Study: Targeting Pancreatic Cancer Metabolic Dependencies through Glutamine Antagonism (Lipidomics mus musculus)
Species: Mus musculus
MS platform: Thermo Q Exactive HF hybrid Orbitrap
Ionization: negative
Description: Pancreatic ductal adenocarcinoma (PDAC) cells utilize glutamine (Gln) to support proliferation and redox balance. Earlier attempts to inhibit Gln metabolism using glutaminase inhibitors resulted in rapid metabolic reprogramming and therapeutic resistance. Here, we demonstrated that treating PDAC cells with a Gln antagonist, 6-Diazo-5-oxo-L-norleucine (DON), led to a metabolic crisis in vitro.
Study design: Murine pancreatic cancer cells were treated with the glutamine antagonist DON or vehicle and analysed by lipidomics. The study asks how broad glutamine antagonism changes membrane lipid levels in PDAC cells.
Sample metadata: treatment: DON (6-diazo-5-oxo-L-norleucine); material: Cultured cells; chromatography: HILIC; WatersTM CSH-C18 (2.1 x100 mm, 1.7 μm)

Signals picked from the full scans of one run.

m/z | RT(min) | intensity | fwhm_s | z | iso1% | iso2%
624.5569 | 14.84 | 1.2e5 | 6 | - | - | -
812.5424 | 14.84 | 1.2e5 | 6 | 1 | 41 | -
807.5506 | 14.84 | 1.1e5 | 6 | 1 | 48 | -
908.5611 | 14.84 | 1.0e5 | 6 | 1 | 49 | -
714.5441 | 14.87 | 2.1e5 | 6 | 1 | 36 | -
845.6750 | 14.87 | 1.3e5 | 6 | 1 | 51 | -
814.6416 | 14.87 | 8.9e4 | 4 | 1 | 49 | -
677.5361 | 14.90 | 1.3e5 | 7 | 1 | 47 | 9
844.6074 | 14.90 | 1.1e5 | 7 | 1 | 48 | -
819.6600 | 14.90 | 8.4e4 | 6 | 1 | 55 | -
681.5253 | 14.90 | 7.5e4 | 8 | - | - | -
671.5470 | 14.92 | 4.5e5 | 7 | 1 | 44 | -
679.5629 | 14.92 | 2.2e5 | 6 | 1 | 39 | 12
657.5312 | 14.92 | 1.5e5 | 4 | 1 | 47 | -
647.5025 | 14.92 | 1.4e5 | 5 | 1 | 36 | 28
674.5213 | 14.92 | 1.2e5 | 5 | 1 | 40 | -
871.6908 | 14.92 | 9.6e4 | 12 | 1 | 51 | 16
652.5442 | 14.92 | 8.9e4 | 4 | - | - | -
676.5885 | 14.92 | 8.1e4 | 5 | 1 | 48 | -
857.6754 | 14.94 | 3.3e5 | 5 | 1 | 52 | 16
653.5476 | 14.94 | 1.3e5 | 5 | 1 | 36 | -
754.5758 | 14.96 | 3.0e5 | 6 | 1 | 49 | 10
716.5602 | 14.96 | 1.7e5 | 6 | 1 | 47 | 11
856.6440 | 14.96 | 1.3e5 | 6 | 1 | 52 | -
839.6847 | 14.96 | 1.3e5 | 5 | 1 | 44 | -
830.6284 | 14.98 | 4.6e5 | 6 | 1 | 53 | -
395.3889 | 14.98 | 1.5e5 | 8 | 1 | 29 | -
780.5913 | 14.98 | 1.4e5 | 5 | 1 | 49 | 12
831.6598 | 14.98 | 1.1e5 | 5 | 1 | 48 | -
816.6129 | 14.98 | 7.4e4 | 8 | - | - | -
778.5760 | 15.00 | 1.4e5 | 5 | 1 | 48 | -
752.5600 | 15.02 | 3.2e5 | 5 | 1 | 43 | -
806.6282 | 15.04 | 6.3e5 | 5 | 1 | 51 | 13
646.5644 | 15.04 | 3.9e5 | 5 | 1 | 42 | 6
792.6126 | 15.04 | 7.7e4 | 7 | 1 | 55 | -
632.5486 | 15.04 | 7.3e4 | 5 | - | - | -
639.5204 | 15.07 | 8.0e4 | 7 | 1 | 38 | -
832.6440 | 15.09 | 2.1e6 | 7 | 1 | 51 | 14
626.5477 | 15.09 | 6.0e5 | 8 | 1 | 39 | 7
623.5732 | 15.09 | 3.0e5 | 7 | 1 | 42 | 8
858.6593 | 15.09 | 2.9e5 | 13 | 1 | 58 | 15
818.6286 | 15.09 | 2.8e5 | 7 | 1 | 53 | -
914.6472 | 15.09 | 2.1e5 | 7 | 1 | 48 | 16
685.5413 | 15.09 | 1.6e5 | 4 | 1 | 48 | -
599.5295 | 15.09 | 1.4e5 | 7 | 1 | 43 | 35
609.5574 | 15.09 | 1.3e5 | 5 | 1 | 38 | 9
900.6314 | 15.09 | 1.1e5 | 7 | 1 | 44 | 15
780.5915 | 15.11 | 1.7e5 | 5 | 1 | 50 | -
835.6184 | 15.11 | 1.4e5 | 7 | 1 | 47 | 11
808.5997 | 15.11 | 1.2e5 | 7 | 1 | 65 | 32
711.5572 | 15.11 | 8.1e4 | 5 | 1 | 40 | -
665.5364 | 15.11 | 7.3e4 | 7 | 1 | 42 | -
754.5758 | 15.15 | 2.5e5 | 6 | 1 | 49 | 11
728.5601 | 15.19 | 1.3e6 | 6 | 1 | 46 | -
610.5414 | 15.19 | 1.5e5 | 6 | 1 | 36 | -
810.5634 | 15.19 | 1.4e5 | 5 | 1 | 45 | -
613.5160 | 15.19 | 1.1e5 | 5 | 1 | 30 | -
677.5359 | 15.22 | 8.5e4 | 7 | 1 | 50 | -
687.5779 | 15.24 | 1.6e5 | 6 | 1 | 40 | -
693.5786 | 15.24 | 1.5e5 | 5 | 1 | 42 | -
871.6907 | 15.27 | 5.3e6 | 6 | 1 | 54 | 16
857.6752 | 15.27 | 5.9e5 | 6 | 1 | 51 | 15
953.6938 | 15.27 | 4.9e5 | 6 | 1 | 57 | 17
756.5914 | 15.27 | 2.7e5 | 12 | - | - | -
847.6466 | 15.27 | 2.5e5 | 6 | - | - | -
939.6785 | 15.27 | 1.8e5 | 6 | 1 | 55 | 15
1009.7071 | 15.27 | 1.5e5 | 5 | - | - | -
1035.6969 | 15.27 | 9.1e4 | 6 | 1 | 50 | -
797.6543 | 15.27 | 8.2e4 | 6 | 1 | 42 | -
713.5935 | 15.27 | 8.1e4 | 7 | 1 | 39 | -
956.6671 | 15.27 | 7.1e4 | 6 | 1 | 56 | -
730.5755 | 15.29 | 1.2e6 | 7 | 1 | 50 | 12
529.4620 | 15.29 | 1.1e6 | 11 | 1 | 38 | 8
848.6498 | 15.29 | 2.5e5 | 7 | 1 | 43 | 18
900.6696 | 15.29 | 1.8e5 | 6 | 1 | 60 | 19
812.5788 | 15.29 | 1.3e5 | 7 | 1 | 46 | 11
845.6751 | 15.32 | 3.2e6 | 6 | 1 | 55 | 15
831.6599 | 15.32 | 3.5e5 | 6 | 1 | 50 | 12
927.6782 | 15.32 | 3.2e5 | 6 | 1 | 58 | 18
874.6539 | 15.32 | 2.3e5 | 9 | 1 | 61 | 17
821.6303 | 15.32 | 1.7e5 | 6 | 1 | 55 | -
913.6626 | 15.32 | 1.2e5 | 6 | 1 | 53 | -
661.5412 | 15.32 | 1.1e5 | 10 | 1 | 45 | -
687.5568 | 15.34 | 2.0e5 | 5 | 1 | 45 | 12
611.5253 | 15.34 | 8.5e4 | 7 | 1 | 43 | 11
627.5203 | 15.36 | 2.4e5 | 5 | 1 | 40 | -
757.5947 | 15.36 | 1.2e5 | 12 | 1 | 24 | -
653.5362 | 15.38 | 1.5e6 | 7 | 1 | 43 | 10
703.5518 | 15.38 | 4.6e5 | 5 | 1 | 48 | -
639.5205 | 15.38 | 2.6e5 | 7 | 1 | 44 | 10
629.4917 | 15.38 | 1.2e5 | 7 | 1 | 51 | 35
874.6652 | 15.38 | 1.1e5 | 4 | - | - | -
689.5363 | 15.38 | 1.0e5 | 5 | 1 | 46 | -
782.6070 | 15.38 | 9.4e4 | 7 | 1 | 42 | 9
656.5108 | 15.40 | 1.5e5 | 5 | 1 | 22 | -
679.5517 | 15.43 | 1.4e6 | 5 | 1 | 44 | 12
665.5362 | 15.43 | 3.3e5 | 5 | 1 | 43 | 10
655.5075 | 15.43 | 1.5e5 | 5 | - | - | -
682.5261 | 15.43 | 1.4e5 | 5 | 1 | 45 | -
872.6397 | 15.43 | 7.6e4 | 6 | 1 | 52 | -
